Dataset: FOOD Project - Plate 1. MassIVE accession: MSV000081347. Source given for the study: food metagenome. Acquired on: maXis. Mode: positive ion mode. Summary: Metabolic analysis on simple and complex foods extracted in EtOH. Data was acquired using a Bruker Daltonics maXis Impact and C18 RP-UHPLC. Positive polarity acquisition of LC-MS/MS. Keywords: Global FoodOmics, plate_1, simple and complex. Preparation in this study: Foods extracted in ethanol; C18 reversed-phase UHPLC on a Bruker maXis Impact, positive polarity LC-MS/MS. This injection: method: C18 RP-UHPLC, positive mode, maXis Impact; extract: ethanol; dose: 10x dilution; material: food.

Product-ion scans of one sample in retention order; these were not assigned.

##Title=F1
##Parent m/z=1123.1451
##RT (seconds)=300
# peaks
86.097/62
120.080/52
136.076/75
169.134/90
183.148/25
185.164/53
197.128/68
211.144/44
213.160/55
226.119/26
231.170/78
258.108/47
292.129/48
310.212/78
324.227/30
421.172/59
441.306/100
615.869/29
616.376/26
672.915/24
730.956/81
731.456/63
731.959/26
744.082/29
744.420/24
792.771/25
793.105/25
830.468/28
830.800/36
868.493/28
1008.219/25
1008.560/42
1008.886/34
1094.675/41
1095.678/31
1115.125/25
$$$$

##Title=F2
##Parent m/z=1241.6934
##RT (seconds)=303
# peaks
143.117/37
171.113/32
211.145/34
226.119/68
231.170/40
258.108/32
261.124/42
354.176/63
421.173/34
441.307/100
649.323/54
649.824/36
722.862/39
723.361/37
730.957/61
731.456/58
734.378/63
734.879/53
779.403/34
807.912/54
808.415/51
864.453/89
864.960/78
865.456/53
920.998/64
921.502/62
922.003/35
1046.025/36
1094.674/40
1131.084/74
1131.583/89
1132.085/61
1132.580/38
1151.697/87
1152.702/56
1241.699/80
$$$$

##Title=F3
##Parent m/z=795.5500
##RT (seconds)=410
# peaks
795.444/4
795.548/100
$$$$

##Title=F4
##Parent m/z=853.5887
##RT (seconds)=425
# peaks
117.092/2
233.177/2
577.518/2
853.590/100
$$$$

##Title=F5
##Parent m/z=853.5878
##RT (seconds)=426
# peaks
117.090/1
283.020/2
577.517/1
853.592/100
$$$$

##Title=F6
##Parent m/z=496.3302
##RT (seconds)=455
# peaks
184.073/6
331.208/7
447.291/5
493.324/8
494.567/10
496.332/100
$$$$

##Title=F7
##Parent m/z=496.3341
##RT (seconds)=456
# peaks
117.093/3
175.134/4
389.249/5
390.259/5
447.292/7
493.316/4
494.567/7
496.333/100
$$$$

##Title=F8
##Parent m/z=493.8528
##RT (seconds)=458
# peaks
117.090/43
157.126/39
331.216/43
389.252/100
447.288/62
$$$$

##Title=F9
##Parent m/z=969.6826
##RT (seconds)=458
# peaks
117.093/3
175.135/3
969.675/100
$$$$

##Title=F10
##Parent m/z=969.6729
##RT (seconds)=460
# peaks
969.509/4
969.675/100
$$$$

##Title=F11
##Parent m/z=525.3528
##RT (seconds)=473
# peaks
117.091/2
133.088/2
255.161/3
313.205/2
327.205/2
331.207/2
371.243/2
389.250/4
447.293/4
503.319/2
505.338/2
522.343/2
525.354/100
$$$$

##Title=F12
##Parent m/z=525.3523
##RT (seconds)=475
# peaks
117.089/2
133.086/3
307.146/2
313.197/4
327.197/2
331.204/2
389.255/5
447.257/2
447.288/2
525.352/100
$$$$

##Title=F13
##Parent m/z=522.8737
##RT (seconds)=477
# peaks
184.074/100
$$$$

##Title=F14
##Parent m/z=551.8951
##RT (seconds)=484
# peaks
117.092/52
389.251/100
447.296/66
$$$$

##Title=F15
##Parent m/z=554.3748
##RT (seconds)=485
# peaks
175.133/3
313.197/4
389.250/4
447.294/7
448.307/3
503.324/2
505.336/4
506.335/2
551.376/2
554.374/100
$$$$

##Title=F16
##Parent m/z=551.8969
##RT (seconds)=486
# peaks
115.075/31
117.092/59
175.134/46
331.208/33
389.255/79
447.292/100
505.336/31
$$$$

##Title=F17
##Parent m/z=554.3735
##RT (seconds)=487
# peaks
99.080/1
117.093/4
175.132/2
233.176/1
313.196/2
371.240/2
389.252/6
447.293/6
505.331/4
506.332/1
551.372/4
554.374/100
$$$$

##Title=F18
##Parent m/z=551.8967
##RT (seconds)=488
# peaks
81.031/27
99.080/35
117.092/100
157.103/27
157.120/29
175.135/39
234.177/27
255.160/34
313.199/72
331.208/28
389.246/40
390.251/29
429.284/27
447.294/77
505.337/69
$$$$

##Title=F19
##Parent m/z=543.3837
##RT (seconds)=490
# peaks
89.058/43
108.087/37
115.076/25
117.090/100
133.085/42
175.134/45
177.117/21
255.157/21
313.197/39
331.213/38
371.236/21
389.243/48
390.250/21
447.291/94
505.337/82
506.341/30
$$$$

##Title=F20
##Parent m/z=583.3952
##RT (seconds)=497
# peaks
89.060/3
133.086/5
389.249/8
390.258/4
447.295/10
505.333/5
583.395/100
$$$$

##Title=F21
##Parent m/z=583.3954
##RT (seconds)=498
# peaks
117.091/3
389.246/4
429.237/2
447.287/3
505.339/6
563.375/3
583.395/100
$$$$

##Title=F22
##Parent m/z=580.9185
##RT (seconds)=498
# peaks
117.090/71
175.132/71
389.254/88
390.247/53
447.292/100
505.340/52
563.383/40
$$$$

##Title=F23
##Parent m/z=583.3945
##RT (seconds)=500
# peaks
81.032/2
117.090/2
175.134/2
233.173/2
313.190/2
331.208/2
389.253/5
447.297/7
448.302/1
487.331/2
505.342/2
506.335/1
563.367/2
564.372/1
583.396/100
$$$$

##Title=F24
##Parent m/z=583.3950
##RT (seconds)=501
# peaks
117.092/3
157.123/1
175.134/3
233.175/2
255.158/1
313.197/1
329.195/1
331.205/3
371.239/1
389.250/6
390.263/2
445.283/1
447.292/6
448.294/2
505.338/6
506.332/1
563.378/3
583.397/100
$$$$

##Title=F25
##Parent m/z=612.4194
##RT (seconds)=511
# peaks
117.089/2
175.133/2
331.208/3
389.250/5
447.295/7
505.332/3
563.369/3
612.417/100
$$$$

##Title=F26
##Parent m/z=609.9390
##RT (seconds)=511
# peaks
117.091/81
157.106/29
175.134/30
186.124/34
331.208/52
387.243/34
389.249/37
447.296/100
505.341/48
506.336/29
563.392/49
$$$$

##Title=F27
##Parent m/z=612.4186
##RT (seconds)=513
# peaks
99.081/2
115.075/2
117.091/4
215.144/2
233.175/2
313.198/2
331.206/3
389.251/4
429.283/1
447.296/5
448.290/2
505.334/5
563.375/4
612.416/100
$$$$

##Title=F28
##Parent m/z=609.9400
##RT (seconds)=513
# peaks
81.031/33
117.091/89
118.095/30
175.133/80
233.174/59
314.200/29
331.212/54
371.239/36
389.255/80
447.295/69
505.339/100
563.385/44
$$$$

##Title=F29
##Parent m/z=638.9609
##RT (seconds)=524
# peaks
115.077/48
117.089/51
157.102/52
175.134/67
233.171/54
313.205/100
389.254/90
447.294/60
448.301/60
505.353/72
563.366/68
621.423/84
$$$$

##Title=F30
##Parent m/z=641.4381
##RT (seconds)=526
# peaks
117.094/3
175.133/3
186.125/3
233.174/1
313.193/2
331.207/2
371.243/1
389.249/3
390.261/2
447.295/5
505.337/4
506.345/1
563.377/2
564.375/1
621.422/3
641.439/100
$$$$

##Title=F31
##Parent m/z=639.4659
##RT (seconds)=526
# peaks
99.081/20
108.087/22
117.090/76
175.132/46
233.176/26
331.210/28
389.253/85
390.265/27
429.286/25
445.281/21
447.292/100
448.299/21
505.341/36
545.366/18
563.381/53
621.434/39
622.422/18
$$$$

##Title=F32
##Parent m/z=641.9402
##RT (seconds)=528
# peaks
115.077/2
117.091/8
157.101/3
175.132/3
186.128/3
233.177/2
313.198/2
331.208/3
371.235/3
389.250/5
447.292/5
448.302/1
505.334/6
506.337/2
561.362/1
563.375/4
564.380/1
621.420/3
622.429/2
641.939/100
$$$$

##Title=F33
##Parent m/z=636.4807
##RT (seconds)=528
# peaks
81.033/17
108.086/19
115.075/22
117.090/100
157.103/22
157.123/17
175.133/65
233.174/27
255.163/23
313.199/26
331.209/25
371.243/20
389.251/58
447.296/82
448.288/17
505.341/53
545.377/16
563.384/54
621.424/53
$$$$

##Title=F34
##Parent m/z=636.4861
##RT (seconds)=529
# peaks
99.079/17
117.091/100
157.099/20
175.132/38
186.125/30
233.176/39
313.200/31
331.211/32
389.253/77
447.290/56
448.301/17
505.335/54
506.343/20
563.379/48
621.419/40
622.423/24
$$$$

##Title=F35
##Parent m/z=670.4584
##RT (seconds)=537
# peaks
115.076/2
117.092/3
157.106/4
157.124/2
175.135/3
186.124/2
233.168/2
313.202/2
331.214/2
371.241/2
389.254/2
447.295/5
505.345/4
563.379/2
575.504/2
621.421/2
622.026/2
670.462/100
$$$$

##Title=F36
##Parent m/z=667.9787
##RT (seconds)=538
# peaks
87.041/36
117.091/76
157.106/23
175.134/54
233.175/74
313.201/35
331.205/41
389.250/89
447.291/100
505.333/95
506.339/29
563.383/80
564.381/35
621.418/58
622.424/37
$$$$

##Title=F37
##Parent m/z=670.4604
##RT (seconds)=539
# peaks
115.075/1
117.092/5
175.132/5
186.124/3
233.172/2
313.193/1
331.210/4
371.239/2
389.255/4
390.255/2
447.290/6
448.304/1
505.332/5
506.338/1
546.371/1
561.370/1
563.378/5
564.385/1
621.418/2
622.428/2
670.461/100
$$$$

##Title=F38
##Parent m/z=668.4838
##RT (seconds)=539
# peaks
99.078/23
108.087/21
115.073/26
117.091/98
157.106/29
157.120/30
159.136/19
175.132/58
215.151/18
233.174/48
313.199/41
331.210/38
371.237/18
389.248/60
445.279/22
447.292/100
505.333/63
563.376/81
564.389/19
621.432/38
$$$$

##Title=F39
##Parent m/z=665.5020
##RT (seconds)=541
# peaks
99.082/36
117.091/93
157.124/19
175.133/100
186.122/18
233.177/58
331.214/28
389.252/58
390.257/31
407.303/17
447.291/95
448.296/27
505.334/73
506.343/23
561.375/17
563.376/60
564.375/25
621.421/51
$$$$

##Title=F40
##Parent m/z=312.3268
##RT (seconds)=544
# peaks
88.075/10
312.327/100
$$$$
